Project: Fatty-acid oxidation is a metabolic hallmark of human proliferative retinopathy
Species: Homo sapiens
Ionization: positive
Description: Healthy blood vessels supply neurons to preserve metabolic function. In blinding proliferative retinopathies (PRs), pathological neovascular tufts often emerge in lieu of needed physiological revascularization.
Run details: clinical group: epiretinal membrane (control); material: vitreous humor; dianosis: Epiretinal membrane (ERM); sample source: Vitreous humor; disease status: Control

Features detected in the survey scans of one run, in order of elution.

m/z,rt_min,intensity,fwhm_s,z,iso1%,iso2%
229.193,2.44,2.6e5,2,-,-,-
438.379,2.44,2.5e5,8,-,-,-
250.178,2.44,2.5e5,2,-,-,-
83.085,2.44,2.4e5,3,-,-,-
165.164,2.44,2.4e5,2,-,-,-
239.200,2.44,2.4e5,3,-,-,-
123.117,2.44,2.2e5,4,-,-,-
426.358,2.44,2.2e5,2,-,-,-
352.321,2.44,2.1e5,3,1,20,-
169.122,2.44,2.0e5,6,-,-,-
225.112,2.44,2.0e5,4,-,-,-
397.310,2.44,2.0e5,3,-,-,-
227.164,2.44,1.9e5,4,-,-,-
144.138,2.44,1.9e5,3,-,-,-
221.190,2.44,1.8e5,3,-,-,-
363.310,2.44,1.8e5,2,-,-,-
357.279,2.44,1.7e5,2,-,-,-
296.258,2.44,1.6e5,3,-,-,-
191.143,2.44,1.5e5,5,-,-,-
266.152,2.44,1.4e5,3,-,-,-
110.104,2.44,1.3e5,3,-,-,-
294.243,2.44,1.3e5,3,-,-,-
452.394,2.44,1.2e5,4,-,-,-
183.174,2.44,1.2e5,2,-,-,-
599.250,2.44,1.2e5,3,-,-,-
263.237,2.44,1.2e5,3,-,-,-
184.170,2.44,1.1e5,4,-,-,-
203.179,2.44,1.1e5,2,-,-,-
372.347,2.45,1.1e6,3,1,22,-
214.180,2.45,1.1e6,3,1,11,-
208.170,2.45,5.2e5,3,-,-,-
180.175,2.45,3.8e5,3,-,-,-
299.139,2.45,3.6e5,3,1,17,-
147.117,2.45,3.6e5,3,-,-,-
139.075,2.45,2.9e5,7,-,-,-
179.143,2.45,1.9e5,3,-,-,-
163.148,2.45,1.9e5,3,-,-,-
289.248,2.45,1.7e5,2,-,-,-
173.132,2.45,1.6e5,3,-,-,-
181.159,2.45,1.4e5,3,-,-,-
161.132,2.45,1.2e5,4,-,-,-
245.175,2.45,1.2e5,2,-,-,-
223.169,2.45,1.1e5,3,-,-,-
110.071,2.46,2.5e5,3,-,-,-
197.154,2.46,1.9e5,4,-,-,-
85.065,2.46,1.8e5,7,-,-,-
195.138,2.46,1.8e5,7,-,-,-
174.058,2.46,1.7e5,5,-,-,-
116.107,2.46,1.5e5,8,-,-,-
536.165,2.46,1.4e5,142,-,-,-
474.164,2.46,1.2e5,4,-,-,-
200.164,2.47,1.9e6,3,1,11,-
183.138,2.47,3.9e5,4,-,-,-
475.171,2.47,3.5e5,6,1,32,-
165.127,2.47,2.2e5,4,-,-,-
192.069,2.47,1.3e5,5,-,-,-
212.164,2.47,1.9e6,3,1,11,-
207.159,2.47,1.1e6,5,1,11,37
218.154,2.47,4.5e5,3,-,-,-
230.175,2.47,4.3e5,3,1,14,-
343.188,2.47,2.1e5,3,-,-,-
139.042,2.48,7.0e5,5,-,-,-
131.107,2.48,3.5e5,5,-,-,-
210.061,2.49,6.8e5,6,-,-,-
156.138,2.49,4.0e5,4,-,-,-
223.115,2.50,1.9e5,4,-,-,-
82.052,2.51,2.4e5,4,-,-,-
198.149,2.52,1.2e6,5,1,11,-
181.122,2.52,1.6e5,9,-,-,-
216.159,2.53,1.7e5,6,-,-,-
424.363,2.54,1.9e5,8,1,23,-
242.175,2.54,1.8e5,6,-,-,-
365.105,2.54,1.7e5,23,-,-,-
384.077,2.55,8.7e5,2,1,9,-
366.067,2.55,8.3e5,3,-,-,-
389.032,2.55,5.9e5,7,-,-,-
540.083,2.55,3.1e5,2,-,-,-
221.003,2.55,3.1e5,7,-,-,-
558.094,2.55,1.8e5,2,-,-,-
204.138,2.55,1.2e5,5,-,-,-
159.030,2.55,1.2e5,5,-,-,-
102.091,2.56,3.9e5,7,-,-,-
388.048,2.56,1.8e5,3,-,-,-
127.112,2.56,1.6e5,10,-,-,-
173.117,2.57,3.8e5,8,-,-,-
184.133,2.58,2.9e5,9,-,-,-
177.039,2.59,1.7e6,6,-,-,-
163.042,2.59,3.1e5,9,-,-,-
85.076,2.61,2.2e5,2,-,-,-
181.053,2.62,8.0e5,9,1,7,-
341.111,2.63,1.2e5,14,-,-,-
144.982,2.64,8.3e5,13,-,-,-
105.033,2.64,4.1e5,9,-,-,-
371.022,2.64,3.9e5,15,-,-,-
542.099,2.64,1.9e5,2,-,-,-
547.054,2.64,1.6e5,3,-,-,-
351.056,2.65,1.5e6,17,1,14,-
180.065,2.65,3.8e5,9,1,10,-
186.149,2.65,2.5e5,9,-,-,-
156.029,2.65,1.4e5,9,-,-,-
146.045,2.65,1.1e5,7,-,-,-
85.076,2.66,7.6e5,5,-,-,-
123.080,2.66,4.6e5,5,1,7,-
185.030,2.66,4.1e5,9,-,-,-
146.980,2.66,3.6e5,12,-,-,-
312.988,2.66,1.7e5,9,-,-,-
182.962,2.66,1.2e5,52,-,-,-
313.012,2.67,8.2e5,8,1,9,7
288.253,2.67,2.4e5,8,-,-,-
401.988,2.67,2.4e5,9,-,-,-
89.071,2.67,2.0e5,9,-,-,-
273.160,2.67,1.8e5,21,1,23,-
270.977,2.67,1.4e5,7,-,-,-
130.050,2.67,1.1e5,17,-,-,-
174.040,2.67,7.8e5,11,1,6,-
271.985,2.67,6.4e5,7,1,8,-
301.118,2.67,2.5e5,12,-,-,-
312.004,2.67,2.5e5,8,-,-,-
172.956,2.67,2.0e5,12,-,-,-
167.020,2.67,1.6e5,7,-,-,-
110.071,2.67,1.4e5,5,-,-,-
184.046,2.68,1.2e6,7,1,4,-
199.021,2.68,8.8e5,13,1,8,-
216.196,2.68,2.6e5,8,-,-,-
354.015,2.68,1.9e5,10,-,-,-
302.102,2.68,1.7e5,10,-,-,-
437.193,2.68,1.3e5,18,-,-,-
121.028,2.68,1.2e5,13,-,-,-
141.041,2.69,1.9e6,7,1,4,-
171.121,2.69,2.0e5,12,-,-,-
158.118,2.69,2.0e5,38,-,-,-
534.095,2.69,1.7e5,7,1,28,-
316.285,2.69,1.1e5,12,-,-,-
213.160,2.70,1.6e5,12,-,-,-
142.123,2.71,4.0e5,11,-,-,-
188.128,2.71,3.1e5,11,-,-,-
298.274,2.71,2.3e5,8,-,-,-
124.112,2.71,1.5e5,12,-,-,-
321.131,2.72,2.2e6,8,1,15,-
88.076,2.72,3.6e5,125,-,-,-
170.118,2.73,2.2e6,10,-,-,-
100.076,2.73,1.6e6,11,1,5,-
273.168,2.73,5.5e5,10,1,18,-
383.039,2.73,1.9e5,11,-,-,-
152.107,2.73,1.8e5,11,-,-,-
251.185,2.74,2.4e5,15,-,-,-
199.168,2.74,1.6e5,10,-,-,-
157.134,2.74,1.3e5,10,-,-,-
471.379,2.74,1.2e5,7,-,-,-
123.080,2.74,2.3e5,6,-,-,-
242.126,2.74,1.6e5,10,-,-,-
221.003,2.75,1.6e5,6,-,-,-
245.174,2.75,1.5e5,10,-,-,-
547.054,2.76,2.7e5,5,1,20,-
388.049,2.76,2.1e5,6,-,-,-
389.012,2.77,4.7e5,14,1,13,7
276.999,2.77,4.6e5,5,-,-,-
475.171,2.79,3.9e5,14,1,26,-
147.065,2.79,2.7e5,13,-,-,-
482.405,2.79,1.6e5,20,-,-,-
129.055,2.80,5.0e5,17,1,8,-
107.085,2.80,3.3e5,18,-,-,-
125.071,2.80,2.3e5,10,-,-,-
135.080,2.81,2.2e6,14,1,9,-
165.076,2.81,1.0e6,12,1,7,-
299.149,2.81,7.0e5,12,1,17,-
95.013,2.81,1.3e6,10,1,5,-
255.017,2.81,3.2e5,7,-,-,-
85.028,2.81,2.8e5,13,-,-,-
142.022,2.81,1.7e5,10,-,-,-
333.045,2.81,1.2e5,7,-,-,-
237.006,2.84,8.3e5,7,1,7,-
193.143,2.84,2.2e5,15,-,-,-
113.023,2.85,2.9e5,10,-,-,-
314.983,2.85,1.4e5,6,-,-,-
129.018,2.86,8.6e5,10,-,-,-
210.061,2.86,1.4e5,12,-,-,-
410.038,2.86,1.2e5,7,-,-,-
111.008,2.86,1.2e5,11,-,-,-
296.098,2.87,3.2e5,7,-,-,-
396.114,2.87,2.9e5,12,-,-,-
149.027,2.87,2.2e5,8,-,-,-
558.094,2.87,1.8e5,5,-,-,-
156.102,2.87,1.5e5,15,-,-,-
85.076,2.88,7.0e5,3,-,-,-
81.045,2.88,2.4e5,2,-,-,-
110.071,2.88,1.3e5,4,-,-,-
245.095,2.88,1.3e5,14,-,-,-
237.042,2.88,1.2e5,4,-,-,-
211.083,2.89,1.6e5,10,-,-,-
165.021,2.89,1.3e5,6,-,-,-
308.043,2.89,1.1e5,11,-,-,-
275.057,2.90,2.1e5,13,-,-,-
189.076,2.91,2.2e5,15,-,-,-
542.099,2.92,1.1e6,4,1,17,-
370.355,2.92,2.2e5,40,-,-,-
310.113,2.92,1.3e5,8,-,-,-
223.027,2.93,1.7e6,3,-,-,-
265.055,2.93,5.6e5,12,1,11,-
247.045,2.93,1.8e5,9,-,-,-
